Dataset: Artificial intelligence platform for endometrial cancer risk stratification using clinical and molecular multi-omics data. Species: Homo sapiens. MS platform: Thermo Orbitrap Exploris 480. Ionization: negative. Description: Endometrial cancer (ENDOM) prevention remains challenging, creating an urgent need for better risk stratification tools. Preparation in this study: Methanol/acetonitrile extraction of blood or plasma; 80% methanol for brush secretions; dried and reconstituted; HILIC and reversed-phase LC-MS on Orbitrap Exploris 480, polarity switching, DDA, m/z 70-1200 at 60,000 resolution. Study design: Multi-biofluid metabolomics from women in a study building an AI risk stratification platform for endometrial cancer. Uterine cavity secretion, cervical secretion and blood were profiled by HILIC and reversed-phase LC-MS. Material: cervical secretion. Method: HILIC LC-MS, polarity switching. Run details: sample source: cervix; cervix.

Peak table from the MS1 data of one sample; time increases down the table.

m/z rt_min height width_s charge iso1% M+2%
101.024 6.13 1.5e6 8 - - -
145.014 6.13 1.4e6 7 - - -
186.017 6.13 1.2e6 8 - - -
622.254 6.13 8.4e5 8 1 27 62
72.009 6.13 6.8e5 13 - - -
131.035 6.13 4.6e5 8 - - -
237.124 6.13 2.9e5 33 - - -
120.055 6.13 2.2e5 9 - - -
128.035 6.14 1.0e6 5 - - -
228.039 6.14 8.0e5 8 - - -
150.042 6.14 6.9e5 21 - - -
938.931 6.14 6.6e5 8 1 29 -
187.109 6.14 6.2e5 7 - - -
112.040 6.14 4.4e5 21 - - -
337.078 6.15 3.0e6 6 1 15 -
253.984 6.16 3.5e5 9 - - -
363.972 6.16 2.8e5 7 - - -
275.065 6.18 2.1e6 7 1 8 5
241.094 6.18 1.6e6 6 - - -
119.054 6.18 1.3e6 9 - - -
265.995 6.18 6.5e5 8 - - -
174.017 6.18 4.2e5 11 - - -
219.002 6.18 3.5e5 13 - - -
118.047 6.18 2.3e5 5 - - -
351.961 6.18 2.3e5 9 - - -
232.094 6.19 1.2e6 9 1 9 -
216.028 6.19 8.2e5 9 - - -
287.076 6.19 7.9e5 7 - - -
130.062 6.20 1.4e6 8 - - -
168.018 6.20 6.7e5 8 - - -
259.091 6.20 2.9e5 7 - - -
299.087 6.20 2.5e5 7 - - -
115.004 6.21 1.0e6 3 - - -
245.114 6.21 7.6e5 5 1 14 -
491.199 6.21 5.6e5 6 1 25 -
161.046 6.22 1.5e6 7 1 7 -
112.052 6.22 7.2e5 34 - - -
73.029 6.22 6.6e5 5 - - -
225.099 6.23 1.9e6 6 1 11 -
128.035 6.23 9.1e5 3 - - -
71.014 6.23 5.7e5 7 - - -
161.057 6.25 2.7e5 7 - - -
238.859 6.26 2.6e5 27 - - -
220.119 6.26 2.5e5 9 - - -
73.029 6.28 6.7e5 5 - - -
173.093 6.29 6.8e5 9 - - -
218.078 6.29 3.7e5 6 - - -
154.051 6.29 2.2e5 11 - - -
244.083 6.30 1.1e6 8 1 12 -
381.152 6.30 4.4e5 7 1 22 -
736.289 6.30 2.2e5 11 1 33 -
87.009 6.31 8.6e5 15 - - -
288.120 6.31 7.9e5 13 1 11 -
218.067 6.31 7.1e5 5 1 8 -
170.046 6.31 2.7e5 9 - - -
141.017 6.32 2.2e6 13 - - -
273.120 6.32 1.3e6 6 1 9 -
146.082 6.32 3.0e5 9 - - -
262.093 6.33 4.5e5 9 1 15 -
251.115 6.33 3.8e5 7 - - -
288.072 6.33 3.5e5 22 - - -
283.070 6.34 3.7e5 5 - - -
318.083 6.34 3.4e5 21 - - -
429.199 6.34 3.0e5 7 - - -
100.040 6.34 2.9e5 11 - - -
258.182 6.35 1.1e6 5 1 12 -
383.119 6.35 7.0e5 13 1 14 -
201.124 6.35 6.7e5 6 - - -
292.167 6.35 5.2e5 6 - - -
212.093 6.35 4.6e5 29 - - -
211.109 6.35 3.2e5 11 - - -
282.146 6.35 2.6e5 47 - - -
172.002 6.35 2.2e5 7 - - -
164.039 6.36 1.5e6 5 - - -
309.171 6.36 1.1e6 24 - - -
282.121 6.36 8.7e5 7 - - -
286.188 6.36 5.5e5 9 1 17 -
236.105 6.36 5.3e5 13 1 16 -
202.083 6.36 4.8e5 5 - - -
242.115 6.36 4.7e5 11 1 12 -
293.176 6.36 4.7e5 18 1 28 -
221.155 6.36 3.7e5 18 - - -
145.051 6.36 2.9e5 5 - - -
326.197 6.36 2.7e5 11 1 24 -
327.181 6.38 1.8e6 24 - - -
113.024 6.38 7.3e5 15 - - -
272.173 6.39 1.6e6 7 1 11 -
271.069 6.39 2.4e5 5 - - -
240.037 6.39 2.2e5 5 - - -
491.199 6.41 4.3e5 9 - - -
378.036 6.41 3.2e5 5 - - -
348.914 6.42 3.0e6 5 1 10 26
119.023 6.42 2.2e6 5 1 7 -
542.852 6.42 7.5e5 5 - - -
420.174 6.42 3.1e5 6 - - -
640.829 6.42 2.2e5 3 - - -
259.105 6.43 7.8e5 7 - - -
446.891 6.43 4.4e5 5 - - -
154.975 6.44 2.7e6 6 - - -
236.978 6.44 7.6e5 6 - - -
